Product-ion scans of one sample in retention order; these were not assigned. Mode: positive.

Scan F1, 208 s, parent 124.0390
<113.9636, 13>,
<124.0394, 100>

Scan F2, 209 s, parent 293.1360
<81.0730, 13>,
<99.0449, 6>,
<120.0789, 7>,
<126.0902, 6>,
<151.1072, 7>,
<158.0950, 6>,
<164.9853, 6>,
<177.1353, 8>,
<195.0892, 7>,
<198.0526, 7>,
<207.0972, 8>,
<219.1421, 7>,
<291.1955, 11>,
<293.1361, 100>

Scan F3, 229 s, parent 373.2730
<86.0945, 5>,
<105.0669, 3>,
<117.0705, 3>,
<137.0931, 3>,
<158.0945, 4>,
<187.1511, 3>,
<213.1632, 13>,
<231.1833, 6>,
<240.0715, 4>,
<247.1686, 8>,
<293.2156, 3>,
<355.2654, 22>,
<356.2722, 5>,
<373.2746, 100>

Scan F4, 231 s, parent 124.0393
<123.0551, 44>,
<124.0400, 100>,
<124.0632, 12>

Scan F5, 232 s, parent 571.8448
<86.0964, 51>,
<199.1826, 25>,
<227.1768, 34>,
<229.1230, 21>,
<229.1536, 36>,
<300.1605, 15>,
<342.1990, 17>,
<403.2291, 17>,
<453.3337, 13>,
<516.3084, 13>,
<529.3427, 16>,
<568.3509, 14>,
<569.2744, 18>,
<571.8479, 100>

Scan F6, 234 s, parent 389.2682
<86.0983, 17>,
<121.0989, 14>,
<159.0897, 15>,
<197.1383, 17>,
<228.0695, 13>,
<239.1567, 15>,
<267.1668, 14>,
<273.1823, 18>,
<339.2434, 13>,
<353.2510, 27>,
<371.2611, 100>,
<372.2562, 19>,
<387.2544, 55>,
<389.2668, 54>

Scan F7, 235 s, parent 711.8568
<86.0963, 38>,
<143.0806, 31>,
<159.0936, 25>,
<172.1167, 36>,
<191.0826, 21>,
<203.0785, 20>,
<215.1400, 21>,
<217.1304, 30>,
<272.1281, 21>,
<332.1634, 29>,
<371.1973, 30>,
<703.3530, 24>,
<709.3930, 22>,
<711.8506, 100>

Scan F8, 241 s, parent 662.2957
<136.0775, 24>,
<159.0901, 46>,
<184.0459, 20>,
<201.1059, 22>,
<217.1325, 19>,
<230.1143, 19>,
<234.1412, 18>,
<235.1196, 37>,
<499.1849, 20>,
<644.3043, 19>,
<659.3779, 18>,
<659.8412, 18>,
<660.3740, 23>,
<662.2949, 100>

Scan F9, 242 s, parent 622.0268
<120.0880, 9>,
<134.1025, 6>,
<159.0923, 7>,
<211.1464, 6>,
<229.1551, 29>,
<239.1725, 6>,
<284.1963, 16>,
<285.1523, 6>,
<287.1323, 6>,
<292.1006, 7>,
<453.2454, 6>,
<539.9987, 9>,
<620.2571, 6>,
<622.0289, 100>

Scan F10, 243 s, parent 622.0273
<120.0822, 12>,
<132.1054, 10>,
<171.1138, 7>,
<229.1531, 19>,
<284.1938, 20>,
<312.1466, 7>,
<393.9712, 11>,
<397.2765, 12>,
<436.2190, 12>,
<575.2820, 20>,
<576.2842, 10>,
<619.2880, 8>,
<619.3340, 10>,
<622.0323, 100>

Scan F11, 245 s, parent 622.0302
<86.0963, 17>,
<129.1009, 8>,
<143.1186, 8>,
<159.0918, 9>,
<215.1439, 9>,
<229.1500, 12>,
<370.2013, 10>,
<512.2717, 9>,
<575.2862, 16>,
<576.2905, 7>,
<619.2845, 9>,
<619.3325, 8>,
<620.0578, 8>,
<622.0305, 100>

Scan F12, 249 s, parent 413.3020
<84.0826, 13>,
<95.0849, 15>,
<121.1042, 19>,
<141.0905, 18>,
<145.1000, 14>,
<213.1606, 12>,
<253.1967, 16>,
<270.2003, 17>,
<313.2151, 15>,
<359.2551, 26>,
<377.2841, 16>,
<395.2954, 72>,
<396.2973, 22>,
<413.3052, 100>

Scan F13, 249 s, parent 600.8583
<86.0959, 14>,
<136.0756, 21>,
<143.1182, 11>,
<147.1138, 14>,
<180.0998, 8>,
<187.0715, 11>,
<244.0919, 21>,
<329.1853, 9>,
<357.1780, 21>,
<391.2357, 8>,
<428.2122, 15>,
<541.2953, 11>,
<547.3274, 19>,
<600.8574, 100>

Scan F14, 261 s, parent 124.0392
<80.0522, 10>,
<124.0389, 100>

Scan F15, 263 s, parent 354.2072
<79.0538, 7>,
<86.0990, 8>,
<119.0825, 5>,
<121.1064, 7>,
<169.1016, 5>,
<195.1048, 9>,
<200.1550, 5>,
<211.1427, 7>,
<282.1141, 6>,
<314.1725, 6>,
<320.2761, 6>,
<337.1693, 7>,
<352.1740, 5>,
<354.2077, 100>

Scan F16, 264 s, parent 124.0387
<108.9573, 4>,
<124.0396, 100>

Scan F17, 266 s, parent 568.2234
<373.2785, 7>,
<393.2110, 16>,
<411.2213, 34>,
<412.2186, 8>,
<429.2311, 31>,
<447.2455, 19>,
<448.2449, 14>,
<465.2513, 10>,
<509.1876, 7>,
<527.1984, 73>,
<528.2023, 17>,
<544.1928, 5>,
<545.2061, 100>,
<546.2107, 24>

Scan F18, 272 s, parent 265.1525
<181.0195, 23>,
<206.1110, 41>,
<215.1213, 97>,
<216.1216, 23>,
<224.1243, 98>,
<231.8243, 24>,
<233.1290, 100>,
<241.1299, 35>,
<242.1353, 56>,
<245.1422, 35>,
<251.1396, 61>,
<254.1450, 66>,
<256.1462, 24>,
<263.1475, 54>

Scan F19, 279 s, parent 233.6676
<83.0853, 39>,
<95.0576, 26>,
<107.0668, 32>,
<110.0698, 100>,
<137.0936, 34>,
<153.0177, 27>,
<156.0781, 96>,
<159.1238, 44>,
<166.1553, 30>,
<201.0484, 32>,
<204.0995, 34>,
<205.1102, 29>,
<213.0255, 29>,
<218.1556, 43>

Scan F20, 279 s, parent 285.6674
<157.0816, 8>,
<176.0744, 10>,
<178.1035, 8>,
<185.1313, 8>,
<215.1216, 11>,
<224.1250, 39>,
<233.1301, 26>,
<242.1386, 27>,
<250.1545, 8>,
<251.1427, 21>,
<260.1455, 100>,
<269.1513, 11>,
<272.1545, 46>,
<273.1252, 9>

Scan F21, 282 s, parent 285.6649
<95.0871, 17>,
<119.0851, 16>,
<161.0750, 12>,
<170.0793, 15>,
<206.1141, 25>,
<215.1205, 84>,
<224.1237, 100>,
<233.1294, 73>,
<242.1343, 61>,
<251.1420, 60>,
<260.1459, 65>,
<263.1461, 13>,
<272.1554, 55>,
<274.1544, 36>

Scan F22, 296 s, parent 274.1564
<144.0646, 13>,
<174.0746, 12>,
<191.1022, 16>,
<215.1173, 36>,
<224.1260, 100>,
<225.1204, 18>,
<232.1188, 13>,
<233.1297, 21>,
<242.1387, 18>,
<260.1582, 19>,
<262.8810, 12>,
<263.1466, 20>,
<271.1290, 12>,
<272.1218, 12>

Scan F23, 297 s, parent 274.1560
<131.9750, 52>,
<196.0962, 28>,
<205.0967, 54>,
<206.1286, 27>,
<233.1296, 100>,
<242.1349, 60>,
<244.1229, 38>,
<245.0261, 36>,
<245.1536, 31>,
<252.1161, 37>,
<255.1508, 32>,
<260.1438, 34>,
<263.1548, 70>,
<272.1543, 69>

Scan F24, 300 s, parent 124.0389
<84.9589, 4>,
<122.0219, 3>,
<124.0394, 100>

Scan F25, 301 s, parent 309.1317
<83.0463, 10>,
<95.0492, 8>,
<110.0687, 8>,
<131.0892, 8>,
<155.0016, 11>,
<189.1634, 8>,
<195.0733, 9>,
<239.2022, 8>,
<271.8914, 11>,
<288.1427, 13>,
<299.2076, 8>,
<299.6762, 9>,
<306.1400, 9>,
<309.1277, 100>

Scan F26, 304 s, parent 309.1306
<95.0847, 11>,
<122.8350, 10>,
<133.0874, 9>,
<133.1032, 10>,
<185.1287, 11>,
<186.8877, 10>,
<248.1535, 9>,
<281.1809, 10>,
<284.1583, 9>,
<285.0310, 13>,
<290.8484, 9>,
<298.1358, 11>,
<305.0986, 11>,
<309.1311, 100>

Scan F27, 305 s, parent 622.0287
<116.0746, 9>,
<173.1414, 6>,
<179.1462, 6>,
<189.1309, 6>,
<238.0934, 6>,
<263.2063, 6>,
<267.9484, 6>,
<473.3360, 7>,
<478.2173, 6>,
<539.3016, 13>,
<540.0219, 6>,
<619.3442, 10>,
<620.3438, 6>,
<622.0291, 100>

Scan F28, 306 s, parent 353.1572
<117.0319, 4>,
<133.1034, 4>,
<137.0460, 4>,
<144.0868, 5>,
<161.1305, 7>,
<183.1164, 4>,
<253.1577, 4>,
<323.2001, 5>,
<341.1353, 6>,
<344.1931, 6>,
<345.6519, 4>,
<351.1583, 6>,
<351.2054, 5>,
<353.1577, 100>

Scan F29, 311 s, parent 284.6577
<180.1072, 20>,
<202.1102, 20>,
<205.1074, 34>,
<214.1121, 30>,
<223.1166, 100>,
<230.1317, 22>,
<232.0993, 28>,
<232.1236, 65>,
<233.1236, 22>,
<241.1287, 54>,
<250.1308, 29>,
<253.1337, 65>,
<271.1574, 40>,
<273.1607, 29>

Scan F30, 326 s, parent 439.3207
<119.0849, 16>,
<121.1018, 16>,
<133.1101, 11>,
<145.1013, 19>,
<159.1171, 14>,
<175.1157, 11>,
<187.1486, 20>,
<189.1676, 19>,
<203.1758, 14>,
<213.1618, 12>,
<281.2172, 11>,
<437.2604, 15>,
<437.3100, 16>,
<439.3222, 100>

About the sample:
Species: Mus musculus
MS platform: Bruker impact HD (Q-TOF)
Preparation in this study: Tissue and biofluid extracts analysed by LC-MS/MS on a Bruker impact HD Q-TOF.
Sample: time: embryonic day 17.5; treatment: poly(I:C) (maternal immune stimulation)
Data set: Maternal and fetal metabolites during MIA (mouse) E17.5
